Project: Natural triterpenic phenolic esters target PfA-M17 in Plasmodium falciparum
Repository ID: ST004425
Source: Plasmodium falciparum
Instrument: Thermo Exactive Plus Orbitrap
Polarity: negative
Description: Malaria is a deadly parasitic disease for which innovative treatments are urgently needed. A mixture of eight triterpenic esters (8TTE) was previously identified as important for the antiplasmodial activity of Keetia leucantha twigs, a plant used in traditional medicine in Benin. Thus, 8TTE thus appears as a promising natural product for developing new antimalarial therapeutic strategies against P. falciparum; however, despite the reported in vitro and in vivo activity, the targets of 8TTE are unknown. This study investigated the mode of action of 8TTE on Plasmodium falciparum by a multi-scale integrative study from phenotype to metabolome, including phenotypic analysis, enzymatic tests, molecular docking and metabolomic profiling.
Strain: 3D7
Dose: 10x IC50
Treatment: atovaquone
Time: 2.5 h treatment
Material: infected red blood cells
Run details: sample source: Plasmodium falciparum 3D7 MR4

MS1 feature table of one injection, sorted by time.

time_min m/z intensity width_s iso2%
20.03 417.275 5.0e5 45 -
20.04 302.233 2.5e6 5 -
20.04 548.443 8.0e5 4 -
20.04 496.411 7.2e5 7 -
20.04 326.248 5.9e5 4 -
20.04 437.265 5.4e5 8 -
20.04 481.364 5.2e5 7 -
20.04 437.374 4.9e5 3 -
20.04 407.327 4.7e5 7 -
20.05 370.262 3.5e6 5 36
20.05 301.205 3.5e6 4 31
20.05 334.286 2.2e6 6 -
20.05 252.160 1.7e6 5 -
20.05 262.181 1.7e6 4 -
20.05 403.236 1.6e6 6 -
20.05 378.264 1.4e6 5 -
20.05 550.458 1.1e6 3 -
20.05 492.380 6.1e5 5 -
20.05 652.490 5.6e5 5 -
20.05 250.144 4.9e5 8 -
20.05 671.569 4.5e5 6 -
20.05 313.165 4.5e5 4 -
20.05 405.233 4.5e5 7 -
20.05 390.247 4.4e5 5 -
20.05 447.359 4.4e5 3 -
20.06 335.270 2.4e6 6 -
20.06 345.239 1.1e6 6 -
20.06 371.247 9.5e5 5 -
20.06 258.197 9.2e5 4 -
20.06 407.255 8.7e5 7 -
20.06 269.195 7.7e5 5 -
20.06 553.422 6.3e5 4 -
20.07 304.168 1.6e6 4 -
20.07 423.286 1.3e6 41 -
20.07 584.463 1.2e6 4 -
20.07 375.249 7.3e5 7 -
20.07 495.343 6.5e5 7 -
20.07 384.275 6.2e5 51 -
20.07 569.453 6.2e5 4 -
20.07 306.165 5.1e5 4 -
20.09 264.196 2.6e6 10 -
20.09 320.199 1.8e6 9 -
20.09 465.369 1.8e6 5 -
20.09 347.233 1.3e6 9 -
20.09 526.385 1.0e6 7 -
20.09 344.199 9.7e5 4 -
20.09 474.390 9.7e5 7 -
20.09 389.265 8.8e5 12 -
20.09 322.197 5.7e5 9 -
20.10 358.271 1.3e6 5 -
20.10 450.346 8.5e5 7 -
20.10 493.328 7.9e5 10 -
20.11 358.259 2.9e6 7 -
20.11 372.286 1.4e6 6 -
20.12 479.385 2.0e6 7 -
20.12 320.307 5.1e5 6 -
20.12 433.270 5.1e5 25 -
20.12 298.238 5.0e5 10 -
20.13 424.343 8.8e5 7 -
20.13 439.273 5.1e5 5 -
20.14 361.270 3.1e6 4 -
20.14 365.280 3.1e6 8 -
20.14 401.257 2.3e6 6 32
20.14 461.302 1.2e6 6 -
20.14 280.211 1.0e6 9 -
20.14 592.432 6.6e5 6 -
20.14 301.249 5.7e5 5 -
20.14 430.364 4.4e5 6 -
20.15 484.411 1.4e6 7 -
20.15 397.278 4.5e5 10 -
20.16 288.218 1.8e6 6 -
20.16 431.291 5.8e5 9 -
20.17 292.191 4.2e6 4 -
20.17 554.525 1.6e6 6 -
20.17 346.238 1.2e6 4 -
20.17 373.234 1.0e6 8 -
20.17 511.374 7.8e5 11 -
20.17 430.328 7.3e5 11 -
20.17 261.197 6.0e5 6 -
20.17 350.281 5.9e5 8 -
20.17 297.207 5.0e5 4 -
20.17 388.244 4.3e5 10 -
20.18 453.297 1.7e6 6 -
20.18 338.270 1.4e6 10 -
20.18 313.213 1.3e6 8 -
20.18 391.273 1.1e6 6 -
20.18 251.176 6.8e5 4 -
20.18 562.421 6.3e5 6 -
20.18 307.202 4.6e5 6 -
20.18 302.233 2.0e6 8 -
20.18 378.264 1.3e6 6 -
20.18 465.296 1.2e6 13 -
20.18 484.375 1.1e6 5 -
20.18 654.541 1.1e6 4 -
20.18 355.296 1.0e6 6 -
20.18 448.306 1.0e6 5 -
20.18 567.437 8.7e5 4 -
20.18 455.421 7.1e5 11 -
20.18 339.301 6.9e5 7 -
20.18 433.344 6.9e5 5 -
20.18 265.192 6.8e5 6 -
20.18 460.331 6.4e5 5 -
20.18 565.421 6.4e5 4 -
20.18 429.369 6.1e5 8 -
20.18 618.447 5.9e5 3 -
20.18 311.270 5.8e5 5 -
20.18 424.354 5.4e5 4 -
20.18 400.233 5.1e5 6 -
20.18 424.306 5.0e5 7 -
20.18 527.406 4.6e5 4 -
20.18 323.270 4.5e5 15 -
20.18 447.286 4.5e5 24 -
20.19 371.291 4.1e6 12 -
20.19 509.359 1.8e6 9 -
20.19 328.249 1.3e6 7 -
20.19 361.249 1.3e6 12 -
20.19 391.260 7.7e5 32 -
20.19 312.182 5.8e5 30 -
20.19 327.265 4.8e5 10 -
20.20 370.259 2.4e6 8 -
20.20 386.302 1.1e6 7 -
20.20 482.359 6.7e5 7 -
20.20 454.353 5.3e5 3 -
20.21 350.233 2.6e6 13 -
20.21 296.223 2.0e6 7 -
20.21 405.275 1.6e6 26 -
20.21 398.291 9.5e5 29 -
20.21 330.264 7.8e5 6 -
20.21 465.304 7.5e5 18 -
20.21 393.348 7.0e5 7 -
20.21 464.301 5.2e5 6 -
20.21 497.395 4.8e5 8 -
20.21 445.353 4.7e5 4 -
20.21 349.226 4.4e5 7 -
20.22 465.369 3.4e6 5 -
20.22 313.249 1.6e6 6 -
20.22 380.244 1.5e6 6 -
20.22 491.289 4.8e5 8 -
20.23 398.254 4.2e6 11 -
20.23 429.296 3.4e6 16 -
20.23 262.181 2.6e6 9 -
20.23 412.270 2.0e6 6 -
20.23 405.252 1.9e6 7 30
20.23 455.312 1.3e6 26 -
20.23 434.290 9.0e5 5 -
20.23 277.228 8.1e5 4 -
20.23 415.353 6.8e5 10 -
20.23 447.322 6.0e5 6 -
20.23 481.400 5.9e5 9 -
20.23 596.427 5.5e5 8 -
20.23 761.580 4.9e5 45 -
20.24 408.275 2.7e6 5 -
20.24 473.278 1.6e6 6 -
20.24 373.262 1.1e6 6 -
20.24 497.322 7.1e5 6 -
20.24 475.275 5.7e5 6 -
20.24 408.311 4.8e5 5 -
20.25 533.431 2.9e6 4 -
20.25 390.265 1.0e6 5 -
20.25 515.333 7.1e5 7 -
20.25 444.307 5.5e5 6 -
20.25 281.195 4.6e5 10 -
20.26 302.189 2.7e6 6 38
20.26 343.296 2.0e6 7 -
20.26 437.301 1.8e6 44 -
20.26 310.238 1.2e6 8 -
20.26 493.364 8.3e5 7 -
20.26 593.525 5.5e5 4 -
20.26 362.253 5.5e5 5 -
20.27 371.254 2.7e6 6 -
20.27 435.286 2.6e6 7 -
20.27 345.231 2.5e6 4 35
20.27 341.280 2.0e6 6 -
20.27 416.265 1.7e6 8 -
20.27 469.437 6.3e5 11 -
20.27 457.328 5.8e5 46 -
20.27 474.281 4.6e5 6 -
20.27 551.479 4.5e5 4 -
20.28 463.317 3.7e6 5 -
20.28 387.286 2.0e6 8 -
20.28 469.327 1.5e6 16 -
20.28 377.257 9.5e5 6 -
20.28 439.272 9.2e5 4 -
20.28 360.253 6.3e5 4 -
20.28 347.210 4.9e5 4 -
20.28 450.305 4.7e5 19 -
20.28 255.207 4.6e5 15 -
20.30 438.358 3.0e6 7 -
20.30 537.426 1.5e6 7 -
20.30 570.448 1.0e6 4 -
20.30 383.327 4.5e5 5 -
20.31 619.435 3.0e6 4 -
20.31 326.306 2.7e6 38 -
20.32 334.238 2.0e6 6 -
20.32 329.244 1.2e6 7 -
20.32 624.495 1.1e6 6 -
20.32 451.353 8.8e5 7 -
20.32 410.302 8.4e5 6 -
20.32 370.271 4.5e5 7 -
20.32 266.147 4.5e5 4 -
20.32 376.231 1.3e6 6 -
20.32 347.233 9.5e5 6 -
20.33 375.235 6.8e5 6 -
20.33 443.385 6.3e5 12 -
20.34 334.238 2.1e6 6 -
20.34 568.541 1.1e6 8 -
20.34 433.247 1.1e6 6 30
20.34 553.421 1.0e6 4 -
20.34 568.468 9.5e5 4 -
20.34 446.273 7.6e5 6 -
20.34 738.526 5.6e5 4 -
20.34 402.266 4.4e5 6 -
20.35 375.265 2.1e6 5 -
20.35 694.536 1.1e6 6 -
20.35 638.510 8.7e5 4 -
20.35 623.463 7.1e5 4 -
20.35 640.490 6.6e5 7 -
20.36 466.364 1.3e6 5 -
20.36 335.228 1.2e6 5 -
20.36 422.291 1.0e6 9 28
20.36 288.218 9.4e5 10 -
20.36 680.521 7.1e5 4 -
20.36 610.479 6.2e5 5 -
20.36 673.479 5.4e5 6 -
20.37 333.231 3.3e6 5 -
20.37 461.302 1.4e6 10 -
20.37 250.181 1.2e6 11 -
20.37 368.199 6.4e5 4 -
20.37 331.260 5.4e5 5 -
20.37 710.531 4.7e5 4 -
20.37 420.275 4.5e5 12 -
20.38 340.213 2.1e6 13 -
20.38 346.202 1.1e6 7 -
20.38 410.291 5.4e5 6 -
20.39 465.296 1.6e6 6 -
20.39 375.241 1.6e6 6 27
20.39 308.223 1.3e6 7 -
20.39 267.207 1.2e6 8 -
20.39 279.244 9.6e5 4 -
20.39 297.153 8.7e5 7 -
20.39 368.316 5.8e5 17 -
20.39 457.400 4.6e5 18 -
20.40 437.338 2.0e6 6 -
20.40 381.312 4.6e5 8 -
20.40 525.426 4.5e5 3 -
20.41 354.265 3.9e6 6 -
20.41 320.223 1.6e6 12 -
20.41 263.165 1.1e6 11 -
20.41 364.260 6.9e5 5 -
20.41 265.180 4.7e5 5 -
20.42 400.270 6.3e5 8 -
20.43 302.233 3.1e6 5 -
20.44 349.249 2.2e6 6 -
20.44 431.291 6.0e5 7 -
20.45 404.220 4.5e5 6 -
20.46 343.296 3.3e6 6 -
20.46 368.244 3.2e6 6 -
20.46 298.238 1.2e6 7 -
20.47 523.374 4.5e6 5 5
20.47 397.307 3.5e6 7 -
20.47 407.291 2.6e6 6 -
20.47 337.286 1.6e6 10 -
20.47 393.348 1.1e6 6 -
20.47 373.262 1.1e6 6 31
20.47 269.212 9.1e5 5 -
20.47 321.218 5.5e5 6 -
20.47 475.317 4.5e5 13 -
20.48 425.338 3.6e6 5 -
20.48 419.292 1.9e6 8 -
20.48 467.312 1.1e6 8 -
20.48 537.390 6.1e5 12 -
20.48 428.265 5.4e5 8 -
20.48 427.236 5.3e5 5 -
20.49 254.249 9.4e5 5 -
20.49 463.300 4.6e5 5 -
20.49 443.268 4.3e5 12 -
20.50 365.280 3.5e6 6 -
20.50 411.359 3.3e6 6 -
20.50 414.297 2.0e6 6 -
20.50 481.400 1.3e6 9 -
20.50 401.257 1.1e6 6 32
20.50 447.335 1.0e6 5 25
20.50 371.327 8.9e5 5 -
20.50 760.512 7.0e5 64 -
20.50 320.199 6.9e5 5 -
20.50 436.270 5.2e5 8 -
20.51 479.312 8.1e5 30 -
20.51 403.273 6.9e5 14 -
20.51 447.323 4.8e5 6 -
20.52 447.307 6.7e5 7 -
20.52 535.375 6.0e5 6 -
20.52 363.242 4.4e5 5 -
20.52 327.265 4.3e5 8 -
20.53 355.296 1.6e6 14 -
20.53 305.175 1.0e6 4 -
20.55 300.218 1.4e6 6 -
20.56 477.333 8.0e5 14 -
20.57 346.259 3.7e6 6 -
20.57 455.421 1.6e6 11 -
20.57 389.281 8.6e5 8 -
20.57 366.264 7.9e5 14 -
20.57 415.353 6.2e5 7 -
20.58 414.333 2.9e6 6 -
20.58 416.265 1.5e6 7 -
20.58 354.312 1.4e6 6 -
20.58 390.289 1.3e6 6 -
20.58 454.328 8.9e5 6 -
20.58 491.348 6.0e5 14 -
20.58 333.239 5.3e5 5 -
20.59 407.268 5.0e5 8 -
20.59 634.151 4.8e5 8 -
20.60 309.174 1.3e6 5 -
20.60 676.161 1.2e6 10 -
20.60 392.244 8.5e5 6 -
20.60 334.286 5.6e5 8 -
20.60 402.305 5.3e5 16 -
20.60 461.323 5.1e5 5 -
20.61 453.333 2.1e6 21 -
20.62 370.259 2.6e6 6 -
20.62 307.239 1.2e6 5 -
20.62 403.237 9.8e5 7 29
20.62 511.374 6.4e5 12 -
20.62 331.239 6.3e5 5 -
20.62 389.257 2.6e6 5 29
20.62 383.291 2.4e6 15 -
20.62 252.160 1.3e6 5 -
20.62 476.385 1.1e6 6 -
20.62 440.312 6.0e5 5 -
20.63 523.374 4.3e6 7 5
20.63 385.343 3.4e6 5 -
20.63 449.302 1.8e6 6 -
20.63 447.359 7.3e5 6 -
20.63 271.227 6.6e5 6 -
20.63 443.312 6.4e5 51 -
20.64 256.191 1.1e6 5 -
20.64 459.299 1.0e6 14 -
20.64 321.254 8.2e5 4 -
20.64 333.254 4.8e5 17 -
20.64 279.163 4.3e5 4 -
20.65 415.317 3.6e6 8 -
20.65 361.262 2.9e6 5 29
20.65 348.254 2.7e6 7 -
20.65 262.181 1.6e6 4 -
20.65 391.273 1.1e6 7 28
20.66 325.286 3.0e6 6 -
20.66 471.379 1.4e6 7 -
20.66 388.226 9.4e5 5 38
20.66 440.301 6.8e5 6 -
20.67 445.307 1.1e6 11 -
20.68 430.280 4.1e6 9 5
20.68 386.291 3.8e6 6 -
20.68 452.385 1.4e6 6 -
20.68 322.238 9.2e5 20 -
20.69 352.249 1.9e6 8 -
20.69 406.236 5.8e5 7 -
20.70 311.168 1.4e6 8 -
20.71 269.223 3.2e6 8 -
20.71 379.296 7.9e5 14 -
20.71 440.320 7.6e5 14 -
20.72 357.239 2.0e6 5 -
20.73 264.196 1.5e6 7 -
20.74 399.322 4.0e6 15 -
20.74 379.260 1.2e6 6 -
20.74 439.281 9.3e5 6 -
20.74 353.200 8.0e5 5 -
20.74 439.353 4.8e5 10 -
20.75 390.265 1.6e6 5 -
20.76 411.359 1.7e6 6 -
20.76 466.364 9.4e5 6 -
20.76 451.354 6.2e5 16 -
20.78 449.302 2.6e6 6 -
20.78 485.278 6.6e5 5 31
20.78 293.187 6.1e5 5 -
20.79 397.307 3.2e6 12 -
20.79 481.400 1.7e6 7 -
20.79 403.296 1.2e6 10 -
20.79 417.322 8.2e5 15 -
20.79 373.306 5.6e5 6 -
20.81 258.207 1.6e6 5 -
20.81 373.262 8.6e5 9 35
20.81 413.374 7.9e5 11 -
20.81 380.280 7.6e5 8 -
20.81 498.427 4.9e5 26 -
20.81 397.226 4.7e5 5 -
20.82 433.308 3.7e6 9 -
20.82 477.315 1.8e6 5 -
20.82 407.268 1.4e6 6 28
20.82 455.349 1.3e6 12 16
20.82 743.589 1.2e6 4 -
20.82 432.312 1.0e6 5 -
20.82 414.286 7.9e5 13 -
20.82 398.310 7.6e5 11 -
20.82 598.443 4.5e5 5 -
20.83 476.319 8.6e5 5 -
20.83 793.605 5.0e5 5 -
20.84 359.255 4.4e6 6 -
20.84 481.328 2.8e6 6 -
20.84 392.244 1.4e6 5 -
20.84 457.283 6.7e5 6 28
20.84 471.343 5.2e5 23 -
